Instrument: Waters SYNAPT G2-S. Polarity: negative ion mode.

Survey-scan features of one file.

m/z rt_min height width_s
287.187 6.63 1.1e3 25
389.219 6.63 9.5e2 38
343.213 6.63 8.9e2 87
555.279 6.63 7.4e2 33
209.119 6.72 1.6e3 50
376.180 6.72 1.4e3 38
311.187 6.72 1.1e3 33
465.176 6.72 1.1e3 53
403.234 6.72 1.0e3 63
425.218 6.72 9.0e2 41
283.192 6.72 8.5e2 37
461.184 6.72 7.6e2 24
103.004 6.72 7.4e2 45
623.341 6.78 1.8e3 29
499.253 6.78 1.5e3 46
453.250 6.78 1.5e3 54
312.181 6.78 1.2e3 33
327.218 6.78 1.2e3 66
463.289 6.78 1.2e3 50
471.259 6.78 9.3e2 36
429.249 6.84 1.7e3 37
451.196 6.84 1.7e3 29
501.270 6.84 1.5e3 49
453.212 6.84 1.4e3 37
446.211 6.84 1.2e3 55
323.186 6.84 8.5e2 53
393.227 6.84 7.6e2 34
239.129 6.92 1.8e3 12
280.622 6.92 1.8e3 21
503.285 6.92 1.5e3 29
330.137 6.92 1.3e3 21
487.291 6.92 1.1e3 54
339.181 6.92 9.1e2 62
395.245 6.92 8.3e2 42
327.182 6.92 6.6e2 33
517.137 6.98 1.8e3 17
491.228 6.98 1.7e3 29
341.197 7.06 1.8e3 20
439.233 7.06 1.3e3 58
353.199 7.06 1.3e3 33
553.266 7.06 1.0e3 41
451.233 7.06 7.6e2 46
314.199 7.06 6.0e2 22
212.002 7.06 4.5e2 29
238.077 7.12 1.8e3 25
443.264 7.12 1.6e3 34
419.265 7.12 1.5e3 16
287.612 7.12 1.3e3 17
313.203 7.12 1.1e3 32
503.321 7.12 1.0e3 45
475.291 7.12 9.5e2 54
491.322 7.12 6.8e2 25
347.172 7.20 1.6e3 24
455.264 7.20 1.6e3 49
469.244 7.20 1.4e3 78
369.228 7.20 1.4e3 70
431.265 7.20 1.2e3 32
267.160 7.20 1.2e3 34
489.213 7.20 1.1e3 25
351.217 7.20 7.9e2 66
486.242 7.20 7.3e2 29
351.164 7.20 7.2e2 37
446.248 7.20 6.2e2 37
275.126 7.20 5.6e2 34
288.618 7.26 1.8e3 25
297.170 7.26 1.6e3 75
357.191 7.26 1.6e3 20
477.258 7.26 1.5e3 34
444.232 7.26 1.4e3 41
481.280 7.26 1.2e3 49
489.306 7.26 8.3e2 44
513.309 7.26 6.8e2 33
307.153 7.26 6.0e2 20
378.232 7.26 3.4e2 20
359.170 7.32 1.8e3 20
505.337 7.32 6.1e2 17
449.212 7.32 5.9e2 24
352.214 7.32 4.8e2 15
469.280 7.40 1.7e3 45
433.280 7.40 1.4e3 17
457.281 7.40 1.3e3 37
225.062 7.40 1.3e3 24
445.281 7.40 1.0e3 29
328.161 7.40 9.3e2 42
197.155 7.40 7.9e2 25
494.245 7.40 4.7e2 25
383.207 7.46 1.6e3 17
281.176 7.46 1.5e3 29
359.207 7.46 1.4e3 21
277.144 7.46 1.0e3 41
479.265 7.46 7.6e2 54
515.322 7.46 6.6e2 37
229.181 7.46 5.3e2 17
323.223 7.46 4.9e2 49
331.192 7.46 4.8e2 17
471.115 7.46 4.4e2 32
335.223 7.46 4.3e2 53
365.232 7.46 3.3e2 36
593.368 7.54 1.4e3 20
377.232 7.54 9.2e2 17
371.208 7.54 9.0e2 20
279.160 7.54 8.9e2 70
483.297 7.54 6.7e2 40
366.228 7.54 4.3e2 25
146.961 7.54 3.6e2 49
381.228 7.59 1.4e3 17
257.176 7.59 1.3e3 20
459.295 7.59 1.2e3 20
225.070 7.59 3.5e2 37
471.296 7.67 1.0e3 37
361.166 7.67 7.0e2 25
397.186 7.67 6.1e2 15
425.255 7.67 5.0e2 12
255.196 7.67 4.8e2 41
100.926 7.67 4.5e2 85
240.911 7.67 2.9e2 105
473.276 7.73 1.7e3 20
461.277 7.73 1.7e3 17
333.207 7.73 1.7e3 17
383.241 7.73 2.9e2 24
595.383 7.79 1.3e3 15
385.223 7.79 1.1e3 28
307.155 7.79 1.0e3 28
393.172 7.79 8.3e2 37
279.615 7.79 7.3e2 28
295.191 7.79 6.8e2 42
337.238 7.79 5.4e2 32
265.180 7.79 5.3e2 28
351.181 7.79 5.0e2 24
307.194 7.79 4.6e2 98
293.210 7.79 3.0e2 35
317.175 7.79 2.6e2 28
250.841 7.79 2.1e2 28
238.932 7.79 2.1e2 28
473.312 7.87 7.5e2 17
375.240 7.87 6.7e2 13
190.929 7.87 5.1e2 158
485.312 7.87 4.8e2 37
409.222 7.87 3.5e2 20
279.197 7.87 2.9e2 37
267.197 7.87 2.6e2 40
102.933 7.87 2.3e2 33
271.192 7.93 1.7e3 13
441.253 7.93 1.4e3 16
309.169 7.93 1.2e3 20
146.939 7.93 4.8e2 138
399.239 7.93 4.5e2 36
144.923 7.93 4.2e2 53
174.864 7.93 3.6e2 110
339.165 7.93 2.8e2 40
411.239 8.01 1.1e3 23
249.152 8.01 7.8e2 12
297.207 8.01 3.7e2 40
394.891 8.01 3.2e2 20
257.213 8.01 2.6e2 20
465.101 8.01 2.6e2 21
453.232 8.07 1.5e3 16
309.207 8.07 7.0e2 28
211.133 8.07 3.2e2 33
306.824 8.07 3.0e2 32
326.904 8.07 2.9e2 48
222.840 8.07 2.2e2 48
595.386 8.15 6.5e2 20
321.213 8.15 3.8e2 20
269.132 8.20 6.0e2 15
431.296 8.20 5.2e2 15
321.208 8.20 4.6e2 36
341.178 8.20 2.8e2 35
487.328 8.20 1.9e2 25
413.252 8.20 1.9e2 28
294.831 8.26 3.2e2 93
391.290 8.26 2.3e2 25
295.137 8.34 6.4e2 33
529.305 8.34 5.0e2 15
319.137 8.34 4.1e2 28
293.213 8.34 2.9e2 48
473.284 8.34 2.2e2 43
395.248 8.40 2.5e2 25
200.859 8.40 2.2e2 25
295.228 8.48 5.9e2 28
419.257 8.48 5.0e2 25
524.299 8.48 4.9e2 21
299.223 8.48 4.0e2 16
425.253 8.48 2.5e2 53
176.860 8.48 1.5e2 40
275.025 8.54 1.5e2 36
251.132 8.62 9.1e2 20
367.217 8.62 5.7e2 23
233.154 8.62 2.5e2 53
311.169 8.67 9.7e2 113
309.174 8.73 6.5e2 77
326.902 8.73 3.9e2 20
279.162 8.73 3.3e2 77
260.915 8.73 2.8e2 37
339.215 8.73 2.6e2 33
374.907 8.73 2.6e2 23
187.942 8.73 2.5e2 96
305.176 8.87 7.4e2 28
150.916 8.87 3.5e2 98
283.136 8.87 2.7e2 32
121.030 8.87 2.1e2 52
532.861 8.87 1.7e2 52
824.753 8.87 1.5e2 33
844.198 8.95 2.5e2 28
194.925 8.95 2.2e2 43
192.929 9.01 3.6e2 108
134.061 9.01 1.9e2 65
396.891 9.09 5.6e2 78
405.277 9.09 5.2e2 133
101.933 9.09 3.6e2 65
752.799 9.09 2.4e2 41
328.904 9.14 5.8e2 85
367.246 9.14 4.3e2 20
464.876 9.14 2.1e2 60
421.227 9.14 1.8e2 65
330.899 9.20 3.0e2 60
407.186 9.28 5.7e2 52
381.231 9.28 2.9e2 25
165.042 9.28 2.9e2 73
758.744 9.34 2.9e2 28
178.051 9.42 8.4e2 250
341.198 9.42 5.8e2 28
104.954 9.42 5.2e2 40
798.715 9.42 4.9e2 21
546.835 9.42 4.5e2 73
176.896 9.42 3.8e2 60
756.732 9.42 3.4e2 20
263.104 9.42 3.3e2 136
160.936 9.42 2.8e2 108
398.885 9.42 2.6e2 85
750.794 9.42 2.6e2 28
690.753 9.42 2.3e2 28
385.937 9.42 2.0e2 35
378.277 9.42 2.0e2 28
342.873 9.48 1.9e3 52
206.898 9.48 1.5e3 52
588.897 9.48 1.2e3 28
740.844 9.48 6.6e2 25
782.745 9.48 6.6e2 28
714.757 9.48 6.3e2 48
326.904 9.48 6.0e2 40
213.016 9.48 5.3e2 72
154.948 9.48 5.1e2 52
394.890 9.48 5.0e2 73
510.882 9.48 4.9e2 28
662.830 9.48 4.6e2 149
184.916 9.48 4.3e2 78
195.906 9.48 4.2e2 65
578.869 9.48 4.0e2 37
264.857 9.48 3.9e2 88
258.916 9.48 3.8e2 70
682.810 9.48 3.6e2 32
400.830 9.48 3.3e2 72
431.295 9.48 3.1e2 28
217.853 9.48 3.1e2 17
112.052 9.48 2.9e2 41
588.736 9.48 2.4e2 28
138.020 9.48 2.3e2 45
246.038 9.48 2.1e2 45
512.880 9.48 2.1e2 45
732.820 9.48 1.9e2 37
334.842 9.48 1.7e2 33
216.854 9.56 1.5e3 28
256.847 9.56 1.0e3 37
327.255 9.56 9.1e2 24
199.852 9.56 8.2e2 33
562.809 9.56 7.6e2 73
620.848 9.56 6.4e2 33
630.797 9.56 5.8e2 32
478.848 9.56 5.7e2 64
300.811 9.56 5.6e2 37
656.885 9.56 4.9e2 57
177.903 9.56 4.9e2 72
353.201 9.56 4.4e2 40
698.782 9.56 4.0e2 73
730.816 9.56 3.9e2 133
766.771 9.56 3.5e2 80
309.153 9.56 3.4e2 57
842.708 9.56 3.3e2 37
348.817 9.56 3.0e2 65
596.841 9.56 2.4e2 45
198.866 9.56 2.3e2 32
128.960 9.56 2.3e2 28
774.713 9.56 1.8e2 45
340.881 9.56 1.6e2 24
271.228 9.62 1.1e3 20
358.847 9.62 9.0e2 73
410.861 9.62 7.8e2 64
239.836 9.62 5.4e2 80
432.196 9.62 5.3e2 57
614.824 9.62 4.6e2 62
510.798 9.62 4.6e2 37
834.762 9.62 4.5e2 57
442.808 9.62 4.3e2 72
272.883 9.62 4.1e2 65
814.700 9.62 3.5e2 28
746.705 9.62 3.3e2 20
636.742 9.62 3.3e2 41
724.872 9.62 3.2e2 108
368.797 9.62 3.0e2 20
484.796 9.62 2.3e2 24
646.858 9.62 2.3e2 53
656.720 9.62 2.1e2 28
118.927 9.68 9.3e2 40
307.160 9.68 6.4e2 33
343.874 9.68 3.5e2 45
307.824 9.68 3.4e2 40
250.145 9.68 2.5e2 32
491.362 9.68 2.2e2 40
114.934 9.76 9.4e2 68
290.860 9.76 6.6e2 70
377.274 9.76 5.8e2 68
134.061 9.76 2.8e2 225
374.822 9.76 2.6e2 43
179.056 9.76 2.6e2 77
756.826 9.81 6.0e2 57
332.844 9.81 3.6e2 76
317.952 9.81 3.5e2 45
500.849 9.81 3.4e2 37
431.193 9.89 1.8e3 23
494.822 9.89 7.7e2 45
233.973 9.89 4.8e2 17
646.771 9.89 4.5e2 52
662.742 9.89 4.0e2 33
788.773 9.89 3.9e2 50
378.754 9.89 3.3e2 24
129.928 9.89 3.1e2 48
272.887 9.89 3.1e2 56
622.846 9.89 3.0e2 77
322.796 9.89 2.9e2 57
652.800 9.89 2.6e2 40
470.897 9.89 2.5e2 24
416.807 9.89 2.3e2 57
304.828 9.89 2.1e2 45
174.887 9.89 1.9e2 25
359.844 9.89 1.6e2 35
321.213 9.89 1.4e2 28
222.841 9.95 1.4e3 60
306.824 9.95 1.2e3 68
426.834 9.95 8.6e2 48
312.836 9.95 6.9e2 69
201.859 9.95 6.8e2 84
433.189 9.95 5.5e2 40
578.781 9.95 4.6e2 73
730.728 9.95 4.3e2 48
432.847 9.95 4.2e2 36
138.910 9.95 4.0e2 52
338.761 9.95 3.4e2 65
187.098 9.95 3.4e2 133
223.841 9.95 3.4e2 65
406.752 9.95 2.7e2 36
788.691 9.95 2.3e2 40
207.898 9.95 1.9e2 57
374.812 10.03 6.3e2 93
840.782 10.03 6.3e2 56
510.793 10.03 5.1e2 56
256.845 10.03 4.6e2 12
240.930 10.03 4.6e2 48
238.815 10.03 4.4e2 40
236.841 10.03 4.1e2 53
202.858 10.03 3.4e2 32
284.841 10.03 3.3e2 40
240.835 10.03 3.2e2 73
316.781 10.03 1.7e2 23
798.714 10.09 4.4e2 36
364.861 10.09 3.2e2 32
458.772 10.09 2.6e2 45
296.795 10.09 2.6e2 36
642.765 10.09 2.3e2 36
800.722 10.09 2.2e2 36
746.697 10.09 1.9e2 23
101.942 10.15 2.4e2 93
364.869 10.15 2.3e2 40
416.875 10.23 1.0e3 23
474.840 10.23 5.3e2 45
574.771 10.23 1.8e2 43
202.882 10.23 1.4e2 28
280.897 10.28 4.7e2 53
102.934 10.28 4.7e2 28
328.809 10.28 3.6e2 124
145.931 10.28 2.6e2 104
132.901 10.28 2.5e2 68
528.848 10.28 2.5e2 40
798.805 10.28 2.4e2 124
405.066 10.28 2.3e2 21
712.741 10.28 2.3e2 36
279.164 10.28 2.0e2 28
224.998 10.28 1.7e2 21
267.953 10.28 1.5e2 56
333.135 10.36 1.8e3 32
101.934 10.36 1.1e3 182
846.721 10.36 4.2e2 40
142.929 10.36 3.9e2 124
145.924 10.42 7.7e2 101
365.140 10.42 7.3e2 48
295.158 10.42 4.2e2 20
146.922 10.42 4.1e2 32
584.795 10.42 3.6e2 23
537.888 10.42 2.1e2 76
231.932 10.42 1.7e2 40
